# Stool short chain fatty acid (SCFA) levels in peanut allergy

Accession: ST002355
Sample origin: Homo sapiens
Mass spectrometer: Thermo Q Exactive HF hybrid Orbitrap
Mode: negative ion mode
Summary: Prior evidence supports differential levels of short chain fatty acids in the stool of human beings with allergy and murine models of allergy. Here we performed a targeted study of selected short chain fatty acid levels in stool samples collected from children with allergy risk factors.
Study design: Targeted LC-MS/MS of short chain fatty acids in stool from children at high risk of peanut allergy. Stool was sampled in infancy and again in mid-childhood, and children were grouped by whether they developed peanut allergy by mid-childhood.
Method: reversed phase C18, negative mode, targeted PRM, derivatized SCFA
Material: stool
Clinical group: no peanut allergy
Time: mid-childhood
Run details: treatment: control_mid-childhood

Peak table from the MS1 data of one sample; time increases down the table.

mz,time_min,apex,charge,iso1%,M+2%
365.0035,5.16,1.8e4,-,-,-
207.9853,5.16,1.1e4,-,-,-
291.8746,5.16,6.7e3,-,-,-
400.0569,5.16,6.2e3,-,-,-
457.9836,5.16,5.9e3,-,-,-
180.9227,5.16,2.1e4,-,-,-
354.9751,5.16,1.0e4,-,-,-
251.0146,5.16,7.8e3,-,-,-
467.0409,5.16,7.3e3,-,-,-
166.8937,5.16,7.3e3,-,-,-
249.9419,5.16,6.1e3,-,-,-
256.8896,5.16,1.5e4,-,-,-
389.0248,5.16,1.4e4,-,-,-
362.9753,5.16,1.2e4,-,-,-
312.9084,5.16,9.9e3,-,-,-
406.0058,5.16,9.1e3,-,-,-
363.9647,5.16,7.8e3,-,-,-
175.9237,5.16,7.7e3,-,-,-
399.9694,5.16,7.6e3,-,-,-
259.9097,5.16,6.6e3,-,-,-
266.8507,5.16,6.4e3,-,-,-
161.9127,5.16,6.2e3,-,-,-
393.0367,5.17,2.2e4,-,-,-
360.9777,5.17,1.6e4,-,-,-
323.0342,5.17,1.2e4,-,-,-
221.9204,5.17,1.1e4,-,-,-
377.0716,5.17,1.1e4,-,-,-
221.9496,5.17,1.0e4,-,-,-
398.9512,5.17,9.4e3,-,-,-
369.9981,5.17,9.0e3,-,-,-
295.2046,5.17,8.2e3,-,-,-
367.0426,5.17,7.9e3,-,-,-
257.0053,5.17,7.2e3,-,-,-
315.8333,5.17,6.9e3,-,-,-
222.9107,5.17,6.8e3,-,-,-
180.9227,5.17,1.8e4,-,-,-
348.0562,5.17,9.2e3,-,-,-
377.0590,5.17,8.2e3,-,-,-
302.0557,5.17,7.6e3,-,-,-
185.0271,5.17,7.3e3,-,-,-
214.0482,5.17,7.1e3,-,-,-
223.9178,5.17,7.1e3,-,-,-
387.9436,5.18,2.4e4,-,-,-
397.9722,5.18,2.1e4,-,-,-
219.9228,5.18,1.9e4,-,-,-
236.7586,5.18,1.4e4,-,-,-
389.9405,5.18,1.4e4,-,-,-
461.0242,5.18,7.8e3,-,-,-
383.0281,5.18,7.4e3,-,-,-
371.0059,5.18,6.9e3,-,-,-
361.0556,5.18,2.1e4,-,-,-
254.8920,5.18,1.5e4,-,-,-
402.9964,5.18,1.4e4,-,-,-
344.8219,5.18,8.9e3,-,-,-
319.8096,5.18,7.7e3,-,-,-
351.9007,5.18,7.3e3,-,-,-
172.9571,5.19,9.0e3,-,-,-
353.8555,5.19,8.8e3,-,-,-
396.9537,5.19,8.5e3,-,-,-
159.8859,5.19,7.2e3,-,-,-
203.0132,5.19,6.8e3,-,-,-
197.9396,5.19,6.8e3,-,-,-
327.8593,5.19,6.4e3,-,-,-
263.0035,5.20,2.1e4,-,-,-
175.8865,5.20,8.6e3,-,-,-
359.8526,5.20,6.9e3,-,-,-
204.9364,5.20,6.7e3,-,-,-
182.8960,5.20,6.4e3,-,-,-
207.8772,5.20,1.3e4,-,-,-
266.8506,5.20,6.4e3,-,-,-
261.0629,5.20,6.1e3,-,-,-
208.0722,5.20,6.0e3,-,-,-
342.8433,5.20,5.9e3,-,-,-
288.9365,5.20,5.8e3,-,-,-
174.9140,5.21,9.5e3,-,-,-
320.9037,5.21,9.2e3,-,-,-
200.8803,5.21,7.5e3,-,-,-
240.9026,5.21,7.4e3,-,-,-
161.0447,5.21,6.6e3,-,-,-
308.9979,5.21,2.7e4,-,-,-
276.9915,5.21,2.4e4,-,-,-
221.0039,5.21,1.1e4,-,-,-
272.0348,5.21,8.6e3,-,-,-
239.1286,5.21,8.5e3,-,-,-
218.9882,5.21,7.5e3,-,-,-
191.9308,5.21,7.4e3,-,-,-
199.8505,5.21,6.0e3,-,-,-
259.9096,5.22,6.6e3,-,-,-
248.8997,5.22,8.1e3,-,-,-
357.8574,5.23,7.8e3,-,-,-
231.8710,5.23,7.6e3,-,-,-
196.9464,5.24,8.9e3,-,-,-
218.8685,5.24,6.9e3,-,-,-
229.1555,5.24,6.5e3,-,-,-
242.0797,5.24,6.4e3,-,-,-
197.0425,5.24,6.3e3,-,-,-
191.0191,5.25,8.8e3,-,-,-
344.8219,5.25,6.9e3,-,-,-
353.8565,5.25,8.5e3,-,-,-
360.1050,5.25,6.4e3,-,-,-
392.8464,5.25,5.9e3,-,-,-
233.8559,5.26,7.8e3,-,-,-
207.8772,5.27,1.4e4,-,-,-
187.8936,5.27,7.3e3,-,-,-
174.9978,5.27,6.5e3,-,-,-
174.9140,5.27,9.5e3,-,-,-
273.9232,5.27,8.0e3,-,-,-
259.8822,5.27,6.7e3,-,-,-
318.8749,5.27,6.7e3,-,-,-
193.8149,5.28,1.0e4,-,-,-
222.8988,5.28,6.8e3,-,-,-
163.0391,5.28,6.7e3,-,-,-
205.7867,5.28,5.9e3,-,-,-
176.9513,5.28,9.9e3,-,-,-
363.8695,5.28,7.4e3,-,-,-
156.9148,5.28,6.8e3,-,-,-
209.9290,5.28,6.5e3,-,-,-
242.8744,5.29,8.3e3,-,-,-
429.8596,5.29,7.7e3,-,-,-
159.8859,5.29,6.0e3,-,-,-
372.9038,5.29,5.9e3,-,-,-
332.9321,5.29,7.5e3,-,-,-
308.8900,5.30,6.7e3,-,-,-
231.8535,5.31,6.7e3,-,-,-
174.8280,5.31,6.3e3,-,-,-
256.8895,5.31,6.1e3,-,-,-
320.9036,5.31,6.9e3,-,-,-
259.8822,5.31,6.0e3,-,-,-
222.9107,5.32,8.4e3,-,-,-
334.9973,5.32,6.4e3,-,-,-
195.9240,5.32,8.0e3,-,-,-
237.0351,5.32,6.5e3,-,-,-
299.8276,5.32,6.0e3,-,-,-
346.1237,5.34,1.2e4,-,-,-
222.0516,5.34,1.1e4,-,-,-
315.0737,5.34,1.0e4,-,-,-
269.1165,5.34,7.0e3,-,-,-
309.9134,5.34,6.8e3,-,-,-
331.0223,5.34,6.4e3,-,-,-
287.0885,5.34,5.8e3,-,-,-
264.9344,5.34,8.7e3,-,-,-
343.1048,5.34,7.5e3,-,-,-
318.8749,5.34,7.4e3,-,-,-
341.9056,5.34,6.6e3,-,-,-
236.8870,5.34,5.9e3,-,-,-
209.9207,5.35,1.9e4,-,-,-
174.9139,5.35,8.6e3,-,-,-
187.0969,5.35,6.0e3,-,-,-
191.9301,5.35,6.0e3,-,-,-
227.1285,5.36,9.8e3,-,-,-
304.0898,5.36,7.9e3,-,-,-
301.9343,5.36,6.8e3,-,-,-
276.9220,5.36,5.8e3,-,-,-
264.8892,5.36,6.8e3,-,-,-
252.8829,5.36,6.2e3,-,-,-
319.8875,5.36,7.0e3,-,-,-
372.9034,5.36,6.4e3,-,-,-
355.8936,5.36,6.3e3,-,-,-
265.0942,5.37,2.3e4,-,-,-
175.1159,5.37,1.1e4,-,-,-
168.9802,5.37,6.0e3,-,-,-
194.9052,5.37,8.0e3,-,-,-
191.0180,5.37,7.3e3,-,-,-
197.9396,5.37,6.5e3,-,-,-
239.8869,5.37,6.1e3,-,-,-
256.8896,5.37,5.8e3,-,-,-
229.9008,5.38,6.2e3,-,-,-
251.0146,5.38,6.6e3,-,-,-
228.9026,5.38,6.2e3,-,-,-
207.8768,5.39,1.3e4,-,-,-
174.9137,5.39,1.0e4,-,-,-
172.0971,5.39,5.9e3,-,-,-
187.0064,5.39,1.3e4,-,-,-
264.9092,5.39,5.9e3,-,-,-
290.8538,5.40,6.5e3,-,-,-
418.8460,5.40,6.3e3,-,-,-
369.9056,5.40,7.5e3,-,-,-
156.9148,5.40,6.0e3,-,-,-
240.9106,5.41,9.4e3,-,-,-
366.1780,5.41,8.6e3,-,-,-
153.0159,5.41,6.0e3,-,-,-
353.8564,5.41,6.6e3,-,-,-
150.9335,5.42,6.7e3,-,-,-
239.1286,5.42,6.4e3,-,-,-
165.0184,5.42,2.1e4,-,-,-
289.9368,5.42,7.2e3,-,-,-
369.8611,5.43,7.6e3,-,-,-
249.9637,5.43,6.4e3,-,-,-
259.8822,5.44,6.5e3,-,-,-
353.8561,5.45,7.9e3,-,-,-
320.9037,5.45,7.4e3,-,-,-
276.9916,5.45,7.0e3,-,-,-
225.0644,5.45,6.8e3,-,-,-
287.0634,5.46,1.8e4,-,-,-
323.9006,5.46,6.5e3,-,-,-
292.0552,5.47,1.5e4,-,-,-
320.9583,5.47,9.6e3,-,-,-
262.0414,5.47,9.1e3,-,-,-
368.9902,5.47,7.9e3,-,-,-
234.9291,5.47,6.0e3,-,-,-
161.0447,5.47,5.9e3,-,-,-
260.0443,5.47,2.1e4,-,-,-
256.8894,5.47,7.1e3,-,-,-
315.8333,5.47,6.4e3,-,-,-
394.1733,5.48,8.8e3,-,-,-
210.9830,5.48,6.2e3,-,-,-
199.0018,5.48,6.1e3,-,-,-
175.8865,5.48,6.4e3,-,-,-
207.0117,5.48,9.6e3,-,-,-
278.8532,5.48,7.3e3,-,-,-
174.8281,5.48,5.9e3,-,-,-
171.0192,5.49,6.7e3,-,-,-
200.8803,5.49,6.1e3,-,-,-
298.1044,5.49,6.5e3,-,-,-
287.0885,5.49,6.2e3,-,-,-
276.9320,5.50,2.7e4,-,-,-
278.9299,5.50,1.6e4,-,-,-
191.0190,5.50,9.9e3,-,-,-
253.0104,5.50,6.9e3,-,-,-
217.0125,5.50,6.2e3,-,-,-
173.0811,5.50,1.6e4,-,-,-
331.0223,5.50,7.1e3,-,-,-
302.9909,5.50,6.9e3,-,-,-
228.9936,5.50,6.1e3,-,-,-
332.9322,5.51,8.7e3,-,-,-
207.8772,5.51,1.1e4,-,-,-
248.0288,5.51,1.0e4,-,-,-
306.9033,5.51,7.0e3,-,-,-
203.0132,5.51,6.7e3,-,-,-
257.0252,5.51,6.3e3,-,-,-
252.9950,5.51,6.0e3,-,-,-
182.0450,5.51,9.6e3,-,-,-
174.9141,5.51,9.2e3,-,-,-
154.0136,5.52,1.6e4,-,-,-
151.0391,5.52,1.0e4,-,-,-
276.9915,5.52,8.1e3,-,-,-
202.9968,5.52,7.3e3,-,-,-
239.1286,5.52,6.6e3,-,-,-
165.0548,5.52,6.6e3,-,-,-
318.8749,5.52,6.4e3,-,-,-
187.0969,5.52,5.9e3,-,-,-
218.0147,5.52,1.6e4,-,-,-
233.1221,5.52,6.8e3,-,-,-
271.0211,5.52,6.1e3,-,-,-
326.9036,5.53,7.7e3,-,-,-
171.0192,5.53,7.2e3,-,-,-
181.0378,5.53,1.2e4,-,-,-
304.9063,5.53,1.0e4,-,-,-
353.8561,5.53,8.4e3,-,-,-
264.8892,5.53,6.7e3,-,-,-
222.9108,5.54,6.6e3,-,-,-
327.8593,5.54,6.5e3,-,-,-
236.7587,5.54,6.3e3,-,-,-
237.8973,5.55,6.0e3,-,-,-
332.9322,5.55,7.2e3,-,-,-
202.9178,5.55,6.0e3,-,-,-
233.8560,5.55,5.9e3,-,-,-
179.9977,5.55,8.7e3,-,-,-
289.0117,5.55,6.2e3,-,-,-
207.8769,5.56,1.2e4,-,-,-
310.0213,5.56,7.2e3,-,-,-
174.9980,5.57,8.4e3,-,-,-
238.0829,5.57,7.0e3,-,-,-
358.8198,5.57,6.8e3,-,-,-
186.9136,5.57,6.5e3,-,-,-
237.8972,5.58,5.9e3,-,-,-
351.9878,5.58,1.0e4,-,-,-
253.0597,5.58,8.7e3,-,-,-
240.9106,5.59,7.3e3,-,-,-
375.1423,5.59,1.5e4,-,-,-
329.1368,5.60,1.6e4,-,-,-
366.1777,5.60,5.8e3,-,-,-
222.8988,5.62,6.3e3,-,-,-
195.9240,5.62,6.2e3,-,-,-
228.9026,5.62,6.7e3,-,-,-
253.1755,5.62,1.1e4,-,-,-
231.8710,5.63,8.9e3,-,-,-
233.8559,5.63,6.8e3,-,-,-
346.1158,5.64,2.3e4,-,-,-
198.9220,5.64,1.2e4,-,-,-
227.9979,5.64,6.7e3,-,-,-
357.8575,5.64,6.4e3,-,-,-
237.0351,5.64,1.1e4,-,-,-
429.8598,5.64,8.8e3,-,-,-
187.8936,5.64,7.5e3,-,-,-
267.8869,5.64,6.9e3,-,-,-
204.9925,5.64,6.4e3,-,-,-
344.8219,5.64,6.3e3,-,-,-
324.0950,5.65,1.2e4,-,-,-
208.0722,5.65,7.1e3,-,-,-
242.9895,5.65,6.5e3,-,-,-
294.9858,5.65,6.3e3,-,-,-
180.9228,5.65,2.0e4,-,-,-
313.0317,5.65,6.9e3,-,-,-
217.0125,5.65,6.7e3,-,-,-
191.0191,5.66,9.6e3,-,-,-
353.8571,5.66,9.0e3,-,-,-
228.9633,5.66,8.7e3,-,-,-
174.8282,5.66,6.9e3,-,-,-
207.0081,5.67,8.1e3,-,-,-
292.9089,5.67,6.4e3,-,-,-
319.8095,5.67,8.8e3,-,-,-
270.1256,5.68,2.4e4,-,-,-
368.8897,5.68,8.2e3,-,-,-
315.0736,5.68,7.0e3,-,-,-
265.9507,5.68,8.6e3,-,-,-
177.0395,5.68,7.7e3,-,-,-
200.9189,5.68,6.4e3,-,-,-
289.9367,5.68,5.9e3,-,-,-
185.0060,5.69,9.4e3,-,-,-
281.0254,5.69,8.2e3,-,-,-
227.9664,5.69,8.1e3,-,-,-
235.0569,5.69,1.2e4,-,-,-
210.8971,5.69,6.6e3,-,-,-
226.9176,5.70,2.1e4,-,-,-
171.9460,5.70,1.4e4,-,-,-
164.8352,5.70,1.2e4,-,-,-
180.8122,5.70,1.2e4,-,-,-
187.0380,5.70,9.1e3,-,-,-
233.0041,5.70,9.1e3,-,-,-
377.8439,5.70,8.5e3,-,-,-
226.9974,5.70,8.4e3,-,-,-
185.0812,5.70,8.4e3,-,-,-
239.0144,5.70,1.5e4,-,-,-
269.0055,5.70,1.3e4,-,-,-
174.9136,5.70,1.2e4,-,-,-
265.0942,5.70,1.2e4,-,-,-
446.9060,5.70,1.0e4,-,-,-
371.9829,5.70,9.4e3,-,-,-
182.8961,5.70,8.7e3,-,-,-
152.0455,5.71,2.7e4,-,-,-
302.9907,5.71,1.1e4,-,-,-
237.0534,5.71,9.5e3,-,-,-
161.0447,5.71,9.0e3,-,-,-
200.9974,5.71,8.9e3,-,-,-
195.9248,5.71,6.4e3,-,-,-
166.9070,5.71,1.5e4,-,-,-
298.9697,5.71,1.1e4,-,-,-
228.9027,5.71,8.0e3,-,-,-
271.0211,5.71,7.8e3,-,-,-
312.0723,5.72,1.8e4,-,-,-
399.9571,5.72,1.5e4,-,-,-
305.0031,5.72,1.3e4,-,-,-
243.9467,5.72,1.3e4,-,-,-
236.0465,5.72,1.2e4,-,-,-
237.9073,5.72,1.0e4,-,-,-
196.3430,5.72,1.0e4,-,-,-
235.1135,5.72,8.7e3,-,-,-
150.9978,5.72,7.5e3,-,-,-
333.9666,5.72,1.6e4,-,-,-
477.9735,5.72,1.5e4,-,-,-
452.9230,5.72,1.3e4,-,-,-
181.0803,5.72,9.8e3,-,-,-
272.9805,5.72,8.9e3,-,-,-
347.9547,5.73,1.4e4,-,-,-
328.9509,5.73,1.3e4,-,-,-
192.8898,5.73,1.1e4,-,-,-
250.9949,5.73,9.6e3,-,-,-
322.9440,5.73,7.9e3,-,-,-
288.9724,5.73,2.4e4,-,-,-
452.0669,5.73,2.2e4,-,-,-
261.0687,5.73,1.6e4,-,-,-
311.9930,5.73,1.3e4,-,-,-
254.9168,5.73,1.2e4,-,-,-
326.9036,5.73,1.2e4,-,-,-
150.0186,5.73,1.2e4,-,-,-
184.8960,5.73,1.1e4,-,-,-
314.8740,5.73,1.0e4,-,-,-
290.9911,5.73,1.0e4,-,-,-
182.9880,5.73,9.3e3,-,-,-
179.0646,5.73,9.1e3,-,-,-
305.9935,5.73,1.3e4,-,-,-
222.9832,5.73,1.2e4,-,-,-
221.0039,5.73,1.0e4,-,-,-
325.9352,5.73,9.6e3,-,-,-
300.9965,5.74,2.7e4,-,-,-
428.1171,5.74,2.6e4,-,-,-
439.8886,5.74,2.1e4,-,-,-
157.0496,5.74,1.2e4,-,-,-
200.0826,5.74,2.7e4,-,-,-
433.1330,5.74,2.6e4,-,-,-
447.0525,5.74,2.5e4,-,-,-
338.9794,5.74,2.0e4,-,-,-
429.1203,5.74,1.7e4,-,-,-
262.0444,5.74,1.6e4,-,-,-
291.0074,5.74,1.4e4,-,-,-
320.9188,5.74,1.4e4,-,-,-
350.1835,5.74,1.2e4,-,-,-
226.9271,5.74,1.2e4,-,-,-
234.0430,5.74,1.1e4,-,-,-
371.9827,5.74,1.1e4,-,-,-
360.1315,5.74,1.0e4,-,-,-
406.9671,5.75,1.9e4,-,-,-
296.9676,5.75,1.8e4,-,-,-
392.1406,5.75,1.5e4,-,-,-
297.0007,5.75,1.4e4,-,-,-
174.9964,5.75,1.2e4,-,-,-
197.8115,5.75,1.0e4,-,-,-
294.9429,5.75,8.9e3,-,-,-
294.9698,5.75,2.1e4,-,-,-
